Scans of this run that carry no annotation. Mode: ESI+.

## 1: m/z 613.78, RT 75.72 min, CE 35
(250.0314, 720)
(369.3078, 944)
(402.2819, 622)
(518.4410, 415)
(547.3057, 451)
(560.3950, 1000)
(567.2173, 779)
(578.1266, 842)
(583.4301, 769)
(586.7411, 482)

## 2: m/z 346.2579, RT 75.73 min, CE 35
(136.8597, 224)
(213.1153, 161)
(235.1420, 186)
(275.1862, 419)
(279.1710, 188)
(311.1310, 675)
(315.0756, 199)
(328.0697, 1000)
(329.1904, 396)
(337.3235, 169)

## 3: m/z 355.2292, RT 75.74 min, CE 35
(112.0668, 28)
(255.0733, 30)
(309.1036, 24)
(313.1506, 70)
(313.8611, 202)
(319.3403, 25)
(331.2828, 71)
(337.2851, 1000)

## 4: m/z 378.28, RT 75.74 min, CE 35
(145.0186, 123)
(169.2123, 145)
(179.1456, 126)
(217.0390, 360)
(316.0652, 139)
(329.1467, 294)
(342.9026, 221)
(360.1384, 974)
(361.1480, 1000)
(368.6837, 194)

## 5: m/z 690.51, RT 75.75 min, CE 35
(243.0343, 452)
(510.1760, 1000)
(518.7137, 527)
(543.5716, 491)
(570.0217, 177)
(585.2727, 323)
(609.4510, 208)
(631.1606, 360)
(672.5408, 506)
(673.4476, 529)

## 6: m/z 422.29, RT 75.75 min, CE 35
(131.1524, 317)
(285.1079, 532)
(342.3948, 426)
(357.3639, 358)
(373.1535, 1000)
(387.4180, 432)
(390.8427, 780)
(398.9738, 284)
(404.1921, 880)
(405.1898, 424)

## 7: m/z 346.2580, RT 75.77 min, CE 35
(197.2231, 203)
(209.1377, 145)
(211.1370, 177)
(253.2539, 193)
(275.2062, 810)
(279.2444, 123)
(310.3705, 369)
(327.2057, 120)
(328.2512, 1000)
(329.2281, 293)

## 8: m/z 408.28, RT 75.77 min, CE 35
(268.0042, 107)
(296.9910, 112)
(315.1452, 120)
(341.3935, 190)
(355.1035, 339)
(356.7091, 130)
(372.8638, 230)
(390.4142, 1000)
(391.2024, 142)
(396.9580, 230)

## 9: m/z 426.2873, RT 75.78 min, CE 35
(316.9849, 203)
(321.8010, 320)
(340.8836, 189)
(353.9809, 220)
(365.9560, 406)
(377.1334, 328)
(381.2897, 186)
(384.7562, 159)
(408.3834, 1000)
(409.2410, 917)

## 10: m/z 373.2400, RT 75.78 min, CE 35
(243.0115, 58)
(257.1302, 66)
(259.0976, 60)
(265.1566, 52)
(271.1700, 103)
(281.3354, 95)
(311.6985, 56)
(313.8246, 55)
(339.3107, 58)
(355.2065, 1000)

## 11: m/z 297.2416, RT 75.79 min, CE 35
(127.0523, 22)
(180.0644, 75)
(183.1846, 28)
(203.2218, 28)
(219.2151, 28)
(221.2254, 25)
(239.2286, 78)
(261.1566, 88)
(279.2132, 1000)

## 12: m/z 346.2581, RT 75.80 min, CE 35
(155.1017, 443)
(257.3042, 318)
(274.9991, 572)
(278.9753, 469)
(293.2227, 1000)
(297.3236, 541)
(298.3333, 744)
(310.3290, 359)
(327.8237, 521)
(329.1585, 862)

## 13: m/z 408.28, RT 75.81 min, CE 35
(118.9999, 67)
(211.1369, 81)
(279.1573, 97)
(337.3887, 74)
(341.0535, 106)
(354.9690, 144)
(359.1073, 131)
(373.0339, 198)
(390.3270, 1000)
(391.1539, 73)

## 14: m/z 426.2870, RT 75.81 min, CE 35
(143.1436, 89)
(186.9489, 102)
(202.9632, 89)
(327.3389, 91)
(339.1192, 111)
(370.3878, 122)
(372.2605, 91)
(390.8137, 117)
(395.1379, 140)
(408.1645, 1000)

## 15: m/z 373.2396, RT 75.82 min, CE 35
(214.9987, 62)
(225.1806, 77)
(239.2459, 64)
(257.2031, 88)
(279.0586, 60)
(285.1119, 70)
(337.3805, 132)
(355.2375, 1000)
(361.2466, 64)
(364.1382, 90)

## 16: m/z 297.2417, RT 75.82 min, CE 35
(123.0073, 24)
(148.9094, 35)
(183.2288, 40)
(197.1014, 21)
(211.1860, 27)
(239.0985, 121)
(255.0127, 31)
(260.8728, 47)
(279.2538, 1000)

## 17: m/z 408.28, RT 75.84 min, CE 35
(265.1559, 134)
(323.3754, 402)
(337.2558, 192)
(340.3184, 155)
(355.2418, 684)
(358.9226, 232)
(362.0867, 128)
(372.9384, 125)
(390.3897, 1000)
(391.1904, 287)

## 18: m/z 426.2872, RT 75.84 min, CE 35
(179.2088, 384)
(245.2359, 309)
(252.8526, 308)
(311.2346, 165)
(313.3220, 346)
(339.1613, 204)
(352.4211, 574)
(366.4252, 339)
(380.2088, 341)
(408.2953, 1000)

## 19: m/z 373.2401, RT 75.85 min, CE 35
(172.9998, 88)
(182.8292, 68)
(261.2417, 81)
(265.2256, 141)
(279.3154, 138)
(281.1907, 239)
(337.2635, 70)
(338.7285, 126)
(355.3393, 1000)
(364.1519, 125)

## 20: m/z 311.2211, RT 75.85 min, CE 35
(253.1873, 44)
(275.2489, 115)
(283.2127, 39)
(293.1266, 1000)

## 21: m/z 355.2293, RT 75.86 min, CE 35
(197.1631, 26)
(297.2106, 24)
(313.7424, 302)
(326.9538, 26)
(337.2147, 1000)

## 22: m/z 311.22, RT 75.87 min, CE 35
(127.1192, 28)
(157.0322, 26)
(195.1197, 25)
(253.1794, 120)
(265.1198, 30)
(267.1842, 50)
(269.1351, 25)
(275.1175, 135)
(293.2085, 1000)

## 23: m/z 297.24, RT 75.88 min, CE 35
(108.9875, 28)
(183.0645, 31)
(196.9149, 69)
(219.1157, 28)
(233.2241, 28)
(237.1978, 33)
(239.2337, 55)
(251.2786, 33)
(261.2030, 29)
(279.1730, 1000)

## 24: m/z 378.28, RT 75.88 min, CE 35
(137.0323, 77)
(280.3135, 73)
(289.2096, 131)
(318.2779, 86)
(329.3883, 110)
(334.1149, 122)
(337.0977, 81)
(343.1790, 178)
(360.1922, 1000)
(361.2271, 556)

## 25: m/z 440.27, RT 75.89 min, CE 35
(309.9689, 321)
(334.3196, 133)
(335.1007, 181)
(357.2350, 161)
(370.9705, 220)
(404.8755, 180)
(408.9672, 350)
(417.1400, 197)
(421.5090, 375)
(422.2854, 1000)

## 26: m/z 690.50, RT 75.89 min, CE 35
(255.1559, 208)
(311.0276, 190)
(385.0900, 597)
(396.2959, 1000)
(508.1300, 328)
(519.2643, 360)
(596.2278, 583)
(636.8441, 104)
(648.9798, 551)
(672.5332, 185)

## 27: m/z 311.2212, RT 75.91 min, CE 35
(168.9599, 35)
(183.1648, 21)
(209.1373, 23)
(211.1369, 34)
(229.1614, 20)
(251.2032, 22)
(253.1142, 84)
(275.1113, 86)
(293.1533, 1000)
(293.7834, 29)

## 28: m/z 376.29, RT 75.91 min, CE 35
(304.8817, 164)
(313.2673, 243)
(317.7351, 150)
(327.0919, 278)
(334.9746, 141)
(341.0835, 1000)
(345.2019, 248)
(346.3032, 149)
(358.2902, 724)
(359.0863, 839)

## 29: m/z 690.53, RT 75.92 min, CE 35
(270.2792, 526)
(356.7982, 950)
(500.3793, 895)
(512.1804, 396)
(518.8851, 881)
(567.3434, 543)
(582.2347, 246)
(586.4780, 353)
(627.3167, 1000)
(660.0170, 592)

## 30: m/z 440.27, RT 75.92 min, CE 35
(144.9157, 571)
(159.1016, 357)
(161.1216, 468)
(206.9076, 463)
(346.3793, 310)
(357.1796, 257)
(371.2617, 388)
(404.7815, 445)
(408.0152, 1000)
(421.9187, 433)

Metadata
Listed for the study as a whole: food metagenome, blank sample
Mass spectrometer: LTQ-FT (Thermo Fisher Scientific)
This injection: food: Yogurt; organism: food metagenome
Study: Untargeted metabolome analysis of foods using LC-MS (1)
